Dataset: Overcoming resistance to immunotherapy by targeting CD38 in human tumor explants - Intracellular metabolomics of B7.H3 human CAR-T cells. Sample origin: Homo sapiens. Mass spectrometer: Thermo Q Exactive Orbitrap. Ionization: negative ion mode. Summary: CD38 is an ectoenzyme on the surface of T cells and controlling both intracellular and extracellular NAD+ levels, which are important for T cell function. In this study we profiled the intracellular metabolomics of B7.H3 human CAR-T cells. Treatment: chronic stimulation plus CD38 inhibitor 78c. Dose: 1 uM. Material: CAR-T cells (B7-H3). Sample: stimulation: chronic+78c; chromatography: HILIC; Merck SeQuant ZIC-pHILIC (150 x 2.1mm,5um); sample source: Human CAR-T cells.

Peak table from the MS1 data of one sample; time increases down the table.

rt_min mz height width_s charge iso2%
12.26 338.989 3.7e5 20 - -
12.26 528.925 2.0e5 15 - -
12.28 295.994 4.1e5 15 - -
12.30 481.977 7.3e5 14 1 -
12.32 127.003 3.8e5 7 - -
12.34 87.009 8.4e5 26 - -
12.34 251.469 2.7e5 14 2 -
12.36 242.961 3.0e5 355 - -
12.38 170.993 5.5e5 14 1 -
12.38 216.981 4.4e5 13 - -
12.38 205.035 2.2e5 17 - -
12.38 164.056 1.9e5 45 - -
12.40 302.928 1.7e5 312 - -
12.42 116.983 1.2e6 9 - -
12.42 310.988 9.0e5 12 1 -
12.42 207.014 7.9e5 25 - -
12.42 163.025 7.5e5 18 - -
12.42 388.966 5.4e5 12 1 -
12.42 387.057 4.6e5 15 1 -
12.42 429.067 1.7e5 15 - -
12.44 358.955 2.8e5 24 - -
12.44 309.992 2.3e5 12 - -
12.46 177.004 6.5e5 21 - -
12.46 215.019 2.0e5 21 - -
12.46 105.019 1.9e5 146 - -
12.46 103.999 1.7e5 46 - -
12.48 280.977 2.8e5 22 - -
12.48 360.068 2.6e5 12 - -
12.48 361.052 2.5e5 12 - -
12.50 365.036 5.3e5 12 1 -
12.52 277.056 4.7e5 14 1 -
12.52 337.041 3.4e5 15 - -
12.54 145.014 4.4e5 20 - -
12.54 381.048 3.5e5 17 1 -
12.54 131.082 3.3e5 18 - -
12.54 181.014 2.5e5 14 - -
12.54 201.040 1.7e5 37 - -
12.54 199.025 1.7e5 19 - -
12.54 247.046 1.7e5 25 - -
12.56 261.025 1.3e6 13 1 -
12.58 382.063 3.9e5 13 1 -
12.58 142.998 2.5e5 36 - -
12.58 468.959 1.8e5 30 - -
12.60 258.921 9.5e5 283 - -
12.60 335.062 2.9e5 46 - -
12.60 453.088 2.4e5 33 - -
12.60 124.988 1.7e5 20 - -
12.64 363.037 2.6e5 18 - -
12.66 331.031 5.4e5 25 - -
12.66 247.009 2.2e5 14 - -
12.68 135.945 3.1e5 31 - -
12.68 358.041 2.9e5 13 1 -
12.68 349.041 2.1e5 20 - -
12.68 263.040 1.7e5 24 - -
12.72 333.046 1.4e6 23 1 -
12.74 117.019 4.4e5 14 - -
12.74 291.035 2.5e5 29 - -
12.74 303.036 2.1e5 29 - -
12.74 286.912 1.7e5 29 - -
12.74 370.869 1.7e5 23 - -
12.76 208.934 4.6e5 30 - -
12.76 292.891 3.7e5 36 - -
12.76 161.009 2.8e5 44 - -
12.76 273.025 2.5e5 21 - -
12.78 272.883 8.5e5 30 - -
12.78 310.902 3.9e5 34 - -
12.78 195.906 3.0e5 27 - -
12.78 170.997 2.6e5 31 - -
12.78 210.931 1.9e5 30 - -
12.78 350.860 1.9e5 26 - -
12.78 273.883 1.7e5 29 - -
12.80 318.023 1.7e5 12 - -
12.82 246.991 6.1e5 13 - -
12.84 154.965 8.0e5 13 - -
12.84 197.986 2.6e5 18 - -
12.84 335.025 2.0e5 21 - -
12.86 259.046 8.1e5 14 1 -
12.86 281.052 6.9e5 12 - -
12.88 359.026 7.4e5 15 1 -
12.88 358.880 2.7e5 252 - -
12.88 201.004 1.9e5 11 - -
12.90 307.064 3.5e5 13 - -
12.92 357.010 4.6e5 17 1 -
12.92 94.993 1.9e5 31 - -
12.96 169.014 2.4e5 26 - -
12.96 115.999 1.9e5 55 - -
12.98 261.025 9.6e5 20 - -
12.98 521.983 7.3e5 17 1 4
12.98 238.967 3.7e5 25 - -
12.98 368.925 1.8e5 24 - -
13.00 543.950 3.0e5 18 1 19
13.07 117.986 7.7e5 13 - -
13.07 118.987 2.5e5 23 - -
13.07 164.984 2.0e5 329 - -
13.17 381.031 4.7e5 17 1 -
13.17 116.987 1.7e5 24 - -
13.19 117.986 6.9e5 11 - -
13.19 446.903 1.8e5 30 1 -
13.29 361.041 3.3e5 14 1 -
13.29 149.027 2.5e5 12 - -
